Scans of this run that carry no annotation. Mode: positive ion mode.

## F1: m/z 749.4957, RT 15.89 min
- 396.2386 | 2
- 406.2224 | 20
- 423.2491 | 4
- 462.2848 | 25
- 479.3114 | 6
- 480.2956 | 4
- 489.2958 | 18
- 490.2816 | 2
- 497.3208 | 5
- 507.3058 | 32
- 517.2906 | 2
- 535.3004 | 4
- 545.3580 | 16
- 563.3681 | 60
- 573.3535 | 3
- 581.3794 | 22
- 591.3630 | 36
- 619.3586 | 3
- 647.4262 | 100
- 665.4360 | 14
- 675.4195 | 5
- 731.4805 | 4

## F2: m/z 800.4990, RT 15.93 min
- 227.1685 | 100
- 235.0887 | 2
- 243.1991 | 2
- 287.2098 | 1
- 297.2281 | 2
- 359.3859 | 3
- 487.3911 | 13
- 531.4734 | 5
- 557.4382 | 3
- 575.4075 | 1
- 615.6405 | 3
- 619.5139 | 1
- 692.8259 | 1
- 701.2755 | 5
- 713.5717 | 1
- 715.4080 | 1
- 726.7260 | 1
- 740.6580 | 2
- 742.4182 | 2
- 764.7404 | 2
- 782.7927 | 9
- 783.5640 | 53

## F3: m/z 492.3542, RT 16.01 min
- 124.1113 | 6
- 133.0856 | 7
- 136.0516 | 7
- 138.0489 | 58
- 303.1803 | 82
- 305.0930 | 6
- 306.0606 | 4
- 306.1001 | 5
- 361.1546 | 22
- 362.1581 | 52
- 363.2727 | 32
- 364.1740 | 8
- 364.2772 | 22
- 375.2502 | 59
- 379.2668 | 6
- 393.3184 | 5
- 405.2469 | 20
- 410.1553 | 4
- 417.2159 | 16
- 418.2206 | 100
- 437.1343 | 4
- 474.2852 | 10

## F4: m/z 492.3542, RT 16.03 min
- 138.0575 | 1
- 362.3463 | 1
- 363.4478 | 7
- 364.3921 | 4
- 379.3994 | 1
- 394.3315 | 1
- 405.2835 | 100
- 405.9336 | 6
- 411.2751 | 1
- 417.3629 | 2
- 418.2449 | 7
- 432.2853 | 3
- 433.3736 | 1
- 435.4024 | 2
- 436.3192 | 6
- 447.2687 | 1
- 456.4521 | 2
- 457.3573 | 1
- 473.5082 | 2
- 474.3969 | 47
- 475.3560 | 8
- 483.8813 | 8

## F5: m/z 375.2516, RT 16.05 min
- 190.1091 | 1
- 207.1359 | 2
- 208.1198 | 1
- 259.1432 | 5
- 274.1667 | 9
- 291.1933 | 97
- 292.1768 | 1
- 317.1721 | 2
- 317.2218 | 1
- 318.1804 | 8
- 331.2369 | 1
- 332.2321 | 3
- 375.2502 | 100

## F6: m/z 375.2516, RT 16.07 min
- 123.1618 | 1
- 217.1383 | 3
- 232.2790 | 3
- 259.2011 | 30
- 273.3290 | 2
- 274.2105 | 71
- 275.1463 | 4
- 291.2514 | 100
- 292.2255 | 9
- 301.1944 | 5
- 317.2934 | 20
- 318.2375 | 21
- 319.1636 | 3
- 329.3277 | 2
- 330.3117 | 5
- 331.3829 | 9
- 333.3612 | 2
- 339.2745 | 2
- 343.2362 | 2
- 357.3252 | 15
- 358.2691 | 6
- 360.3263 | 2

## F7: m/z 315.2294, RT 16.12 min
- 149.0971 | 11
- 179.1757 | 7
- 187.1448 | 6
- 195.2249 | 19
- 199.2294 | 6
- 203.2545 | 9
- 209.0608 | 10
- 227.2656 | 7
- 229.2280 | 7
- 237.2412 | 9
- 241.2649 | 16
- 242.2650 | 6
- 245.1467 | 44
- 257.3130 | 7
- 269.1804 | 21
- 272.2950 | 6
- 273.2330 | 10
- 277.0787 | 11
- 279.1319 | 15
- 283.2848 | 10
- 297.2204 | 100
- 298.3571 | 18

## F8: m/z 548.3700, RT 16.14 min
- 165.0394 | 8
- 166.0171 | 5
- 191.1686 | 4
- 209.1740 | 6
- 235.0843 | 18
- 236.0975 | 14
- 237.1595 | 7
- 254.2022 | 6
- 277.1995 | 14
- 278.2150 | 17
- 279.1835 | 12
- 280.1355 | 7
- 321.2228 | 5
- 322.3157 | 10
- 323.3017 | 7
- 417.2290 | 37
- 418.2373 | 100
- 419.2559 | 85
- 425.2929 | 7
- 505.2765 | 90
- 530.3796 | 59
- 531.3839 | 89

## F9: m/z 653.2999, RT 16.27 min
- 267.1675 | 1
- 523.3967 | 2
- 541.2863 | 17
- 551.4108 | 1
- 564.3562 | 1
- 569.4291 | 2
- 579.3278 | 12
- 581.4194 | 5
- 593.4985 | 3
- 594.8532 | 2
- 595.6060 | 3
- 597.3588 | 100
- 598.3786 | 5
- 607.5126 | 2
- 621.4785 | 2
- 635.3998 | 23
- 636.5336 | 3
- 644.7805 | 3

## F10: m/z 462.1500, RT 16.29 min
- 97.0646 | 18
- 99.0434 | 14
- 112.8727 | 11
- 115.0749 | 19
- 115.9782 | 10
- 132.8468 | 10
- 135.0801 | 21
- 149.0593 | 18
- 185.1534 | 26
- 199.1687 | 74
- 230.1701 | 11
- 235.7879 | 10
- 245.7943 | 11
- 264.2672 | 23
- 282.2787 | 100
- 291.0607 | 12
- 323.0571 | 10
- 341.0201 | 16
- 359.0280 | 36
- 369.3136 | 12
- 429.1107 | 11
- 443.8980 | 12

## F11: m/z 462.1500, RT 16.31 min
- 199.2544 | 8
- 228.2867 | 2
- 301.2570 | 3
- 339.2707 | 1
- 340.3224 | 1
- 349.4025 | 2
- 355.7671 | 1
- 385.3423 | 5
- 399.2966 | 3
- 400.4745 | 1
- 402.4091 | 1
- 403.3090 | 1
- 406.3312 | 2
- 416.4811 | 1
- 426.4747 | 1
- 427.3952 | 1
- 443.4171 | 9
- 444.4926 | 25
- 445.2361 | 100
- 446.2826 | 2

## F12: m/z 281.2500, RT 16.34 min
- 109.0469 | 2
- 111.1436 | 2
- 115.0020 | 3
- 123.0503 | 3
- 149.1120 | 2
- 153.1196 | 2
- 155.0883 | 3
- 165.0977 | 3
- 169.1613 | 7
- 189.1834 | 2
- 193.1629 | 3
- 197.2224 | 3
- 207.0902 | 5
- 211.2402 | 3
- 221.1662 | 5
- 223.1735 | 2
- 225.1504 | 4
- 235.1943 | 16
- 245.1933 | 20
- 246.2028 | 2
- 263.2006 | 100
- 264.2104 | 11

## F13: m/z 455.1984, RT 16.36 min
- 260.2950 | 5
- 297.3242 | 4
- 325.2827 | 5
- 328.2789 | 5
- 329.2250 | 13
- 336.7056 | 4
- 353.4054 | 5
- 362.4310 | 9
- 367.1271 | 6
- 370.8886 | 8
- 381.3715 | 6
- 394.7654 | 5
- 395.4190 | 15
- 397.3868 | 12
- 411.2641 | 8
- 419.4609 | 10
- 423.2643 | 9
- 425.4380 | 5
- 437.3614 | 89
- 438.4330 | 100
- 439.3419 | 9
- 446.6962 | 21

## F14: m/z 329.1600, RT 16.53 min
- 149.0688 | 2
- 183.1320 | 3
- 187.0872 | 100
- 187.8596 | 3
- 189.1282 | 1
- 191.1914 | 1
- 207.2311 | 2
- 213.0179 | 8
- 217.0913 | 5
- 227.1606 | 4
- 245.2791 | 2
- 251.0132 | 6
- 252.9902 | 10
- 255.2214 | 2
- 259.2100 | 2
- 269.1659 | 67
- 273.0620 | 31
- 283.2589 | 3
- 287.1883 | 3
- 297.3154 | 2
- 311.2221 | 18
- 312.3233 | 3

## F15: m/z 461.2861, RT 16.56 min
- 269.1757 | 7
- 271.2902 | 6
- 339.1912 | 21
- 341.3745 | 5
- 348.3867 | 27
- 349.3622 | 12
- 357.0749 | 6
- 387.2929 | 16
- 399.9539 | 6
- 401.2182 | 23
- 403.4017 | 12
- 405.2726 | 42
- 417.1154 | 9
- 419.4379 | 7
- 425.3406 | 21
- 426.2919 | 10
- 429.4637 | 11
- 432.9054 | 5
- 443.2825 | 100
- 444.4081 | 27
- 446.4037 | 8
- 452.8571 | 6

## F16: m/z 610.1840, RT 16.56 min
- 149.0444 | 16
- 167.0549 | 5
- 221.0835 | 25
- 225.0422 | 2
- 239.0941 | 17
- 266.9979 | 3
- 281.0504 | 12
- 285.0088 | 28
- 299.0609 | 23
- 344.9753 | 5
- 355.0687 | 100
- 359.0265 | 1
- 373.0798 | 2
- 400.9836 | 10
- 415.0355 | 10
- 418.9941 | 8
- 489.0536 | 2

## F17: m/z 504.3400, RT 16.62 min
- 103.0388 | 100
- 104.0421 | 26
- 105.0429 | 13
- 108.0438 | 4
- 121.0644 | 13
- 122.0676 | 5
- 133.0863 | 3
- 147.0647 | 5
- 165.0903 | 14
- 166.0940 | 9
- 209.1166 | 7
- 210.1195 | 7
- 211.1218 | 4
- 233.1898 | 5
- 234.1924 | 4
- 236.1205 | 5
- 277.2155 | 6
- 278.2190 | 6
- 279.2219 | 9
- 374.1863 | 6
- 375.1905 | 16
- 504.3376 | 10

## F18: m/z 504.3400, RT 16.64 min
- 165.1598 | 2
- 209.1441 | 9
- 210.1708 | 7
- 211.1663 | 3
- 235.1096 | 5
- 236.1754 | 5
- 237.1611 | 4
- 278.3245 | 3
- 279.2981 | 3
- 281.1876 | 3
- 321.2801 | 3
- 322.3085 | 5
- 323.3510 | 3
- 361.3334 | 5
- 362.3298 | 5
- 363.3375 | 23
- 373.2504 | 35
- 374.2340 | 100
- 375.2390 | 86
- 485.6505 | 4
- 486.4174 | 32
- 487.4156 | 73

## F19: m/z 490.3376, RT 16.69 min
- 99.0437 | 3
- 104.0282 | 2
- 105.0696 | 100
- 106.0730 | 37
- 112.0855 | 2
- 113.1326 | 2
- 119.0489 | 12
- 120.0521 | 4
- 136.0509 | 3
- 140.1066 | 8
- 197.0512 | 2
- 223.1294 | 8
- 233.1130 | 3
- 335.2535 | 12
- 336.2578 | 4
- 345.1848 | 2
- 361.2705 | 2
- 377.2521 | 51
- 378.2561 | 61
- 386.9266 | 2
- 421.8783 | 2
- 475.3553 | 4

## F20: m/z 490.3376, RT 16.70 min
- 229.1776 | 12
- 234.2153 | 8
- 293.1194 | 6
- 335.3343 | 12
- 336.3120 | 10
- 369.2719 | 7
- 370.2847 | 16
- 377.3305 | 93
- 378.3246 | 100
- 384.2553 | 16
- 403.2850 | 8
- 413.4117 | 7
- 418.2830 | 8
- 431.2862 | 9
- 432.2610 | 9
- 434.3518 | 7
- 446.5207 | 7
- 455.4091 | 12
- 472.3604 | 47
- 473.4157 | 54
- 474.5633 | 20
- 481.8167 | 9

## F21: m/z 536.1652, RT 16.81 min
- 147.0652 | 2
- 149.0444 | 47
- 167.0550 | 15
- 221.0835 | 10
- 223.0628 | 9
- 225.0423 | 4
- 239.0935 | 6
- 281.0504 | 55
- 283.0292 | 1
- 297.0818 | 1
- 299.0609 | 100
- 326.9642 | 4
- 341.0171 | 8
- 344.9753 | 20
- 355.0682 | 2
- 359.0275 | 16
- 415.0353 | 46
- 503.1052 | 3

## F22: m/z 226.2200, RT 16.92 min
- 86.0784 | 29
- 99.0446 | 4
- 100.1172 | 27
- 115.0798 | 2
- 127.1310 | 4
- 141.0698 | 33
- 151.1922 | 3
- 152.1624 | 7
- 165.1370 | 5
- 166.1542 | 47
- 167.1650 | 100
- 168.1190 | 14
- 169.1409 | 3
- 181.0388 | 3
- 183.0500 | 2
- 184.1346 | 12
- 191.1365 | 8
- 193.1883 | 4
- 198.2114 | 6
- 207.0684 | 4
- 208.1745 | 80
- 209.1402 | 26

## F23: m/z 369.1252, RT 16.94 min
- 209.2115 | 7
- 237.1544 | 5
- 247.0948 | 7
- 253.1856 | 5
- 258.9963 | 5
- 267.2537 | 6
- 281.0960 | 14
- 291.2362 | 5
- 295.2075 | 11
- 305.3379 | 13
- 309.2214 | 22
- 310.3293 | 6
- 311.1973 | 12
- 313.1243 | 26
- 323.3377 | 15
- 324.2034 | 6
- 327.0875 | 45
- 334.3532 | 9
- 341.2074 | 5
- 350.3162 | 13
- 351.2819 | 100
- 352.3600 | 17

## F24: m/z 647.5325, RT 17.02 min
- 140.1531 | 3
- 396.3769 | 4
- 414.4176 | 2
- 460.5406 | 4
- 461.4516 | 2
- 486.6686 | 2
- 488.5198 | 2
- 508.5222 | 68
- 517.5157 | 3
- 526.5391 | 10
- 534.6431 | 4
- 535.5084 | 100
- 536.4851 | 3
- 547.5257 | 7
- 562.0842 | 2
- 573.5690 | 3
- 576.4208 | 2
- 589.4921 | 2
- 600.6327 | 30
- 602.0198 | 2
- 629.5980 | 16
- 630.5153 | 5

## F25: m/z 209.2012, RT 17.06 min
- 95.1309 | 1
- 109.0637 | 1
- 111.0935 | 2
- 113.1140 | 4
- 121.0316 | 8
- 124.9983 | 1
- 135.1403 | 7
- 149.0102 | 21
- 151.1314 | 10
- 153.1972 | 7
- 163.1432 | 13
- 165.2048 | 5
- 167.2117 | 14
- 173.1483 | 4
- 177.1026 | 3
- 182.2188 | 24
- 190.1711 | 1
- 191.0844 | 100
- 192.1978 | 6
- 193.1317 | 1

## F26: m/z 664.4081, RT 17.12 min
- 156.9329 | 30
- 229.1897 | 4
- 231.1512 | 1
- 271.0086 | 27
- 343.3322 | 1
- 345.2576 | 2
- 385.2484 | 2
- 403.3665 | 1
- 459.2895 | 2
- 501.3406 | 2
- 551.5378 | 2
- 552.5539 | 2
- 573.3981 | 3
- 604.4498 | 1
- 612.9796 | 1
- 613.8851 | 4
- 615.3693 | 100
- 616.4745 | 2
- 646.6273 | 2
- 647.6028 | 10

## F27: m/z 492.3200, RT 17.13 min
- 99.0440 | 3
- 105.0694 | 3
- 106.8864 | 2
- 106.9930 | 2
- 113.0591 | 2
- 133.0856 | 3
- 225.1448 | 3
- 245.1840 | 2
- 251.8359 | 2
- 276.2092 | 2
- 277.2057 | 2
- 379.2679 | 73
- 380.2719 | 100
- 405.1160 | 2

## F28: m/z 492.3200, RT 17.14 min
- 363.4262 | 2
- 378.4347 | 3
- 379.3602 | 55
- 380.3505 | 57
- 381.2909 | 3
- 392.2531 | 2
- 399.7989 | 4
- 405.2686 | 6
- 429.2853 | 5
- 432.3480 | 6
- 433.3141 | 2
- 434.4824 | 5
- 447.4332 | 3
- 456.4119 | 3
- 457.4319 | 4
- 460.3327 | 3
- 474.4566 | 33
- 475.3862 | 100
- 476.3382 | 5
- 483.3357 | 3
- 483.9972 | 14
- 484.6695 | 2

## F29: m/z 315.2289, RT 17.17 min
- 117.0486 | 100
- 121.0813 | 6
- 133.0328 | 8
- 165.0949 | 10
- 173.1649 | 2
- 185.0156 | 3
- 193.0982 | 23
- 195.0534 | 8
- 203.1042 | 3
- 209.1217 | 11
- 214.8199 | 2
- 227.2693 | 4
- 233.2301 | 5
- 241.2418 | 2
- 245.1611 | 5
- 255.1226 | 4
- 257.0170 | 4
- 269.2222 | 6
- 273.3015 | 6
- 283.2181 | 4
- 287.2921 | 5
- 297.2604 | 34

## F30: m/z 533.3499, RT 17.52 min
- 327.2152 | 8
- 348.8073 | 8
- 363.3231 | 8
- 393.3545 | 9
- 403.3466 | 11
- 415.7022 | 9
- 429.1793 | 8
- 436.8873 | 20
- 445.4224 | 11
- 459.4545 | 9
- 471.9414 | 15
- 473.3620 | 19
- 475.2585 | 38
- 477.4348 | 19
- 497.7266 | 10
- 498.4776 | 14
- 501.4642 | 14
- 507.9906 | 12
- 509.1611 | 11
- 515.4262 | 100
- 516.4410 | 67
- 524.9792 | 32

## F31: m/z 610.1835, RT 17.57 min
- 149.0445 | 16
- 167.0551 | 5
- 221.0837 | 23
- 225.0427 | 3
- 239.0943 | 15
- 266.9983 | 3
- 281.0505 | 12
- 285.0091 | 27
- 299.0612 | 22
- 326.9643 | 1
- 339.0367 | 1
- 344.9755 | 5
- 355.0691 | 100
- 359.0278 | 1
- 373.0803 | 2
- 400.9837 | 10
- 415.0356 | 9
- 418.9943 | 7
- 489.0551 | 3

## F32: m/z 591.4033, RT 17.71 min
- 269.2218 | 1
- 399.3376 | 2
- 447.4312 | 1
- 451.5491 | 1
- 461.3154 | 2
- 479.5617 | 2
- 485.4770 | 1
- 503.4188 | 2
- 506.5143 | 2
- 515.4917 | 2
- 528.3936 | 1
- 531.4056 | 5
- 532.6393 | 5
- 533.4366 | 100
- 534.2847 | 2
- 546.6999 | 2
- 555.6716 | 4
- 573.4318 | 18
- 574.5229 | 71
- 575.3231 | 1
- 580.2765 | 1
- 582.8819 | 3

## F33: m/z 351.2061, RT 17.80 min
- 109.0567 | 8
- 123.1424 | 6
- 127.1059 | 2
- 137.0777 | 3
- 149.1652 | 4
- 151.1385 | 11
- 165.1627 | 3
- 191.1462 | 11
- 193.1761 | 5
- 205.1632 | 2
- 219.2599 | 3
- 229.1633 | 2
- 251.2608 | 3
- 275.2970 | 2
- 289.2973 | 2
- 291.1997 | 2
- 293.3393 | 3
- 305.2845 | 6
- 315.2309 | 30
- 319.2632 | 2
- 333.3052 | 100
- 334.3176 | 5

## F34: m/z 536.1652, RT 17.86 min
- 147.0652 | 2
- 149.0445 | 48
- 167.0550 | 16
- 184.0730 | 2
- 221.0837 | 10
- 223.0629 | 10
- 225.0421 | 4
- 239.0940 | 7
- 281.0505 | 56
- 297.0811 | 2
- 299.0611 | 100
- 326.9645 | 4
- 341.0165 | 7
- 344.9755 | 21
- 355.0699 | 2
- 359.0278 | 16
- 399.0046 | 1
- 415.0356 | 43
- 503.1055 | 3

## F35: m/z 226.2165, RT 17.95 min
- 100.1143 | 36
- 122.1483 | 2
- 136.0827 | 5
- 136.9769 | 1
- 141.1367 | 20
- 150.1534 | 30
- 151.1835 | 1
- 154.1567 | 2
- 155.1835 | 12
- 156.1358 | 4
- 167.2073 | 100
- 169.0553 | 5
- 184.2196 | 13
- 184.8934 | 2
- 190.0153 | 2
- 192.1950 | 2
- 194.1981 | 2
- 209.2494 | 51

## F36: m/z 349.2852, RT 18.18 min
- 125.0537 | 6
- 137.1670 | 4
- 149.0686 | 13
- 151.1651 | 12
- 187.2154 | 6
- 191.2118 | 9
- 195.1091 | 8
- 207.2559 | 4
- 209.2075 | 4
- 223.2049 | 6
- 229.1969 | 5
- 233.2417 | 9
- 247.2151 | 9
- 289.2628 | 11
- 291.3151 | 10
- 293.2910 | 5
- 303.2954 | 4
- 305.3180 | 4
- 317.3619 | 7
- 321.3284 | 6
- 331.2906 | 100
- 332.3861 | 7

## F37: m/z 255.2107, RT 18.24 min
- 109.1428 | 7
- 131.1602 | 8
- 145.1392 | 19
- 157.1165 | 18
- 159.1092 | 8
- 161.1534 | 4
- 167.1573 | 7
- 171.1690 | 12
- 177.1893 | 6
- 181.1281 | 4
- 185.1623 | 19
- 191.1827 | 4
- 195.1287 | 27
- 199.1523 | 82
- 199.9289 | 5
- 209.2315 | 15
- 213.2186 | 18
- 219.2028 | 22
- 223.2371 | 7
- 227.2142 | 13
- 237.1423 | 100
- 238.2462 | 4

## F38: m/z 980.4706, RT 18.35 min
- 227.0825 | 18
- 325.2054 | 2
- 429.2399 | 3
- 493.2938 | 100
- 511.3745 | 19
- 615.6843 | 2
- 737.2458 | 11
- 765.0834 | 2
- 777.4963 | 76
- 795.4460 | 58
- 830.4677 | 2
- 842.0710 | 3
- 848.9818 | 5
- 849.6851 | 3
- 895.4028 | 4
- 919.8979 | 2
- 936.7979 | 3
- 950.0520 | 2
- 950.7526 | 2
- 961.7275 | 2
- 962.6322 | 4
- 963.6936 | 12

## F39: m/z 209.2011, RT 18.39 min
- 98.9924 | 1
- 103.1036 | 2
- 125.1615 | 4
- 133.1400 | 6
- 135.1573 | 5
- 149.1258 | 21
- 149.8854 | 2
- 151.1927 | 17
- 153.1514 | 10
- 167.1401 | 30
- 167.9602 | 1
- 177.8839 | 2
- 181.2236 | 7
- 183.1239 | 2
- 191.1849 | 100

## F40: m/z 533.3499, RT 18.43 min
- 255.2828 | 24
- 326.9672 | 15
- 343.3142 | 12
- 392.9167 | 21
- 403.2594 | 11
- 436.2877 | 26
- 437.0318 | 30
- 445.1526 | 20
- 453.9906 | 15
- 457.4900 | 14
- 472.7190 | 11
- 473.4401 | 21
- 475.3447 | 36
- 477.2920 | 51
- 489.3244 | 15
- 497.4220 | 29
- 498.5074 | 12
- 501.3936 | 17
- 514.5394 | 16
- 515.4383 | 100
- 516.4400 | 50
- 524.9213 | 13

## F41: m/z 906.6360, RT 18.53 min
- 255.2198 | 46
- 299.1195 | 3
- 309.3156 | 1
- 355.1644 | 3
- 356.1610 | 1
- 387.3537 | 5
- 429.1691 | 8
- 430.0338 | 1
- 431.4869 | 2
- 519.5217 | 2
- 607.4788 | 2
- 635.6169 | 4
- 695.6576 | 1
- 801.8330 | 3
- 819.9086 | 3
- 823.1882 | 2
- 843.6329 | 1
- 845.9767 | 2
- 848.6523 | 1
- 888.8754 | 13
- 889.7505 | 100
- 890.5494 | 2

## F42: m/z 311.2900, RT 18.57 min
- 95.0298 | 15
- 109.0651 | 42
- 111.0743 | 9
- 123.0571 | 23
- 125.1054 | 11
- 127.0419 | 9
- 135.0334 | 19
- 137.0609 | 20
- 149.0861 | 13
- 151.0662 | 93
- 165.0944 | 37
- 169.1547 | 7
- 177.2009 | 14
- 179.1904 | 19
- 191.1667 | 29
- 193.1534 | 8
- 205.2388 | 13
- 219.2435 | 8
- 233.2071 | 26
- 251.2502 | 11
- 275.2460 | 100
- 293.2252 | 63

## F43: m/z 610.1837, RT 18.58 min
- 149.0445 | 15
- 167.0549 | 5
- 184.0725 | 1
- 221.0836 | 24
- 225.0420 | 3
- 239.0941 | 17
- 266.9981 | 3
- 281.0503 | 12
- 285.0089 | 28
- 299.0610 | 22
- 339.0384 | 1
- 344.9752 | 5
- 355.0689 | 100
- 359.0272 | 1
- 371.1010 | 1
- 373.0794 | 2
- 400.9837 | 11
- 415.0353 | 11
- 418.9942 | 8
- 489.0545 | 3

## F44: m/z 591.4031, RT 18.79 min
- 377.1950 | 5
- 457.4523 | 4
- 458.3782 | 4
- 459.3499 | 6
- 478.6990 | 4
- 479.4647 | 8
- 484.5709 | 4
- 489.4483 | 5
- 504.5072 | 5
- 515.4790 | 7
- 518.2000 | 4
- 531.4130 | 8
- 532.8305 | 7
- 533.5173 | 44
- 547.5781 | 4
- 555.4183 | 4
- 573.4886 | 43
- 574.4916 | 100
- 575.4813 | 4
- 579.7860 | 6
- 582.2328 | 5
- 583.2372 | 6

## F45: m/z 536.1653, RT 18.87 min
- 103.0386 | 1
- 147.0651 | 2
- 149.0444 | 50
- 167.0550 | 16
- 221.0836 | 10
- 223.0628 | 10
- 225.0424 | 4
- 239.0940 | 7
- 255.2316 | 2
- 281.0504 | 56
- 283.0292 | 1
- 297.0818 | 2
- 299.0609 | 100
- 326.9647 | 4
- 341.0168 | 8
- 344.9754 | 18
- 355.0689 | 2
- 359.0275 | 17
- 415.0353 | 45
- 503.1071 | 3

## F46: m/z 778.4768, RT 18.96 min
- 157.0081 | 61
- 229.1309 | 14
- 268.9716 | 3
- 269.9030 | 5
- 271.0620 | 91
- 289.1910 | 3
- 343.2385 | 5
- 385.2695 | 12
- 403.3980 | 4
- 457.3567 | 4
- 499.1881 | 8
- 511.3995 | 3
- 571.4670 | 3
- 573.4069 | 6
- 593.7211 | 4
- 613.4390 | 3
- 615.4722 | 4
- 687.4586 | 9
- 727.9238 | 5
- 729.4147 | 100
- 760.5681 | 8
- 761.6980 | 13

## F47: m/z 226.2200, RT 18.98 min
- 113.1019 | 1
- 122.0849 | 3
- 123.1266 | 8
- 127.0542 | 2
- 136.0630 | 3
- 140.1839 | 1
- 141.1784 | 30
- 147.1598 | 1
- 154.1375 | 5
- 157.1262 | 2
- 166.1445 | 47
- 167.1315 | 100
- 168.1343 | 7
- 169.1565 | 7
- 180.2257 | 4
- 181.1006 | 2
- 184.1079 | 7
- 185.0176 | 4
- 193.1375 | 1
- 206.1207 | 3
- 208.1850 | 41
- 209.1449 | 36

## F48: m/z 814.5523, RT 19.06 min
- 255.1767 | 26
- 283.1881 | 1
- 437.3370 | 1
- 543.3322 | 2
- 629.6318 | 21
- 630.2774 | 1
- 703.5414 | 3
- 709.5830 | 1
- 716.7416 | 1
- 727.6501 | 1
- 796.3810 | 3
- 797.6008 | 100
- 798.5527 | 1
- 805.9409 | 4

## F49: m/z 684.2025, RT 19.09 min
- 99.0437 | 3
- 149.0445 | 47
- 167.0550 | 18
- 221.0837 | 34
- 223.0633 | 5
- 225.0423 | 41
- 239.0943 | 25
- 255.2312 | 45
- 256.2345 | 38
- 257.2371 | 4
- 266.9974 | 4
- 281.0503 | 12
- 285.0090 | 39
- 299.0609 | 20
- 324.9855 | 7
- 341.0171 | 45
- 355.0690 | 32
- 359.0277 | 100
- 400.9843 | 10
- 418.9944 | 7
- 429.0880 | 5
- 475.0041 | 3

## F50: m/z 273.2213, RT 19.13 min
- 135.0584 | 5
- 147.1155 | 7
- 149.1076 | 4
- 151.1945 | 5
- 159.1357 | 3
- 167.1874 | 3
- 175.1715 | 3
- 177.0755 | 5
- 189.2124 | 5
- 191.1272 | 3
- 199.2179 | 6
- 201.1889 | 4
- 203.1336 | 5
- 213.1808 | 4
- 215.2401 | 4
- 217.1646 | 11
- 227.1114 | 7
- 229.1962 | 12
- 231.2455 | 8
- 245.2220 | 58
- 255.1893 | 100
- 256.1880 | 7

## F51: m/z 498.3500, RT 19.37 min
- 184.0447 | 13
- 185.0226 | 7
- 186.0202 | 5
- 412.9428 | 1
- 438.1992 | 2
- 440.6657 | 1
- 441.2907 | 14
- 442.2652 | 27
- 443.2148 | 2
- 463.3506 | 1
- 478.4567 | 3
- 479.4908 | 10
- 480.4224 | 100
- 481.5596 | 6
- 489.6848 | 1

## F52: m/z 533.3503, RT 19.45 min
- 255.2984 | 7
- 269.2632 | 5
- 365.3986 | 5
- 389.4228 | 5
- 392.4426 | 6
- 404.1260 | 5
- 445.4056 | 6
- 457.4030 | 7
- 459.3308 | 10
- 470.4261 | 4
- 472.7894 | 5
- 473.5685 | 17
- 475.2775 | 19
- 477.3322 | 9
- 497.4758 | 16
- 498.4539 | 6
- 503.3553 | 5
- 509.1208 | 5
- 515.4353 | 100
- 516.4344 | 38
- 524.1812 | 6
- 525.0064 | 15

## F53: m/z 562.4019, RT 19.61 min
- 347.3660 | 10
- 362.2733 | 12
- 418.3441 | 9
- 449.3176 | 8
- 450.5083 | 12
- 460.2589 | 9
- 475.4559 | 20
- 485.2896 | 11
- 492.1842 | 9
- 499.5308 | 14
- 502.5502 | 20
- 503.4401 | 22
- 504.4309 | 18
- 513.3705 | 14
- 518.3334 | 11
- 527.3529 | 33
- 530.4504 | 24
- 543.5277 | 17
- 544.5400 | 100
- 545.4026 | 73
- 553.6321 | 20
- 554.4969 | 11

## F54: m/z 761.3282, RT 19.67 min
- 184.0150 | 35
- 227.1716 | 8
- 281.0986 | 20
- 282.0702 | 10
- 283.1389 | 13
- 309.3574 | 15
- 310.3726 | 6
- 430.1821 | 6
- 431.1711 | 7
- 432.1335 | 9
- 503.2384 | 7
- 504.2264 | 8
- 505.1970 | 15
- 506.2148 | 17
- 567.7023 | 7
- 576.6000 | 8
- 700.0370 | 12
- 701.5839 | 7
- 725.5277 | 6
- 743.8647 | 65
- 744.6227 | 23
- 752.7225 | 100

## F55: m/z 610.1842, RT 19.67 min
- 149.0445 | 15
- 167.0551 | 5
- 184.0731 | 2
- 221.0836 | 23
- 225.0419 | 3
- 239.0941 | 17
- 266.9980 | 3
- 281.0504 | 12
- 285.0089 | 26
- 299.0610 | 22
- 344.9753 | 5
- 355.0689 | 100
- 359.0284 | 1
- 373.0793 | 2
- 400.9837 | 10
- 415.0353 | 9
- 418.9940 | 8
- 471.3648 | 1
- 472.3675 | 1
- 489.0535 | 2

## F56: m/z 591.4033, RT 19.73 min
- 393.3289 | 2
- 403.4068 | 2
- 417.3918 | 1
- 459.4042 | 1
- 478.5067 | 2
- 479.4722 | 2
- 486.3080 | 2
- 497.4247 | 2
- 503.5779 | 1
- 517.4140 | 2
- 529.4042 | 2
- 531.4746 | 6
- 532.6237 | 5
- 533.4354 | 100
- 535.2144 | 2
- 555.5673 | 2
- 556.4925 | 2
- 559.3162 | 1
- 573.4683 | 16
- 574.5469 | 27
- 580.0969 | 4
- 582.7386 | 2

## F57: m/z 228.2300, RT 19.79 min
- 101.1078 | 4
- 122.1003 | 4
- 130.1242 | 7
- 154.1937 | 7
- 167.2122 | 3
- 169.2043 | 5
- 182.1948 | 17
- 183.1724 | 8
- 184.1610 | 3
- 186.2061 | 21
- 193.2127 | 34
- 198.0987 | 6
- 200.2496 | 5
- 210.1999 | 100
- 211.2542 | 88
- 212.0388 | 6

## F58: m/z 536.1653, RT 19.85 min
- 147.0652 | 2
- 149.0445 | 49
- 167.0551 | 16
- 221.0837 | 10
- 223.0630 | 10
- 225.0424 | 3
- 239.0942 | 6
- 281.0505 | 55
- 283.0306 | 1
- 297.0816 | 2
- 299.0611 | 100
- 326.9648 | 4
- 341.0169 | 7
- 344.9754 | 21
- 355.0686 | 2
- 359.0277 | 16
- 415.0355 | 44
- 503.1056 | 3

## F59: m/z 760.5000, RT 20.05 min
- 133.0855 | 17
- 149.0445 | 7
- 171.1373 | 30
- 177.1114 | 6
- 184.0727 | 100
- 221.0831 | 4
- 225.0418 | 4
- 227.1996 | 28
- 229.1423 | 4
- 281.0504 | 7
- 299.0609 | 12
- 300.0608 | 4
- 301.0576 | 6
- 309.2780 | 22
- 341.0165 | 3
- 355.0687 | 4
- 357.0650 | 4
- 359.0271 | 6
- 360.0267 | 3
- 361.0242 | 5
- 415.0365 | 3
- 417.0338 | 5

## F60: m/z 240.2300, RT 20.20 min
- 86.1030 | 5
- 110.1348 | 2
- 114.0588 | 2
- 123.1236 | 2
- 125.0496 | 4
- 136.0232 | 6
- 152.0199 | 7
- 155.1480 | 5
- 164.0579 | 26
- 166.1971 | 2
- 169.2102 | 5
- 180.0424 | 19
- 181.1398 | 100
- 182.0789 | 6
- 194.1490 | 4
- 195.1015 | 3
- 198.1299 | 3
- 205.8351 | 2
- 210.1228 | 3
- 212.2630 | 7
- 222.2256 | 32
- 223.1367 | 16

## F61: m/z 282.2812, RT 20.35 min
- 83.1192 | 4
- 97.1098 | 6
- 109.1312 | 4
- 121.1564 | 6
- 123.1153 | 7
- 151.1773 | 4
- 165.2132 | 3
- 167.1645 | 3
- 170.2199 | 4
- 177.2171 | 2
- 184.1888 | 6
- 207.2468 | 5
- 208.2657 | 12
- 209.0429 | 4
- 212.2337 | 7
- 223.2418 | 3
- 225.2589 | 3
- 236.1936 | 6
- 240.2426 | 13
- 250.2731 | 3
- 264.2903 | 100
- 265.2862 | 53

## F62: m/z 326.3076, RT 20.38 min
- 97.1118 | 1
- 183.0407 | 1
- 207.2550 | 1
- 211.2040 | 1
- 213.1727 | 1
- 221.2518 | 1
- 228.2837 | 1
- 239.2184 | 2
- 242.2855 | 2
- 256.2313 | 4
- 266.2368 | 1
- 273.3092 | 4
- 284.3246 | 14
- 291.3075 | 17
- 298.3452 | 100
- 299.1628 | 2
- 308.3288 | 29
- 309.3133 | 48
- 310.1123 | 1

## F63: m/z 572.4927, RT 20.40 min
- 184.0983 | 4
- 306.3425 | 3
- 364.3353 | 5
- 418.4229 | 8
- 459.5210 | 3
- 460.4558 | 80
- 461.5573 | 14
- 466.0222 | 6
- 476.6561 | 4
- 485.5467 | 3
- 500.5887 | 18
- 501.5855 | 4
- 512.4812 | 3
- 513.3824 | 11
- 514.4705 | 6
- 537.4370 | 4
- 554.4868 | 35
- 555.4869 | 24
- 557.5728 | 100
- 558.5897 | 35
- 560.9929 | 7
- 563.6684 | 7

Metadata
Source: Homo sapiens
MS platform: LTQ Orbitrap Velos
Treatment: icMERS-CoV infection
Material: primary lung fibroblasts
Time: 0 h
Method: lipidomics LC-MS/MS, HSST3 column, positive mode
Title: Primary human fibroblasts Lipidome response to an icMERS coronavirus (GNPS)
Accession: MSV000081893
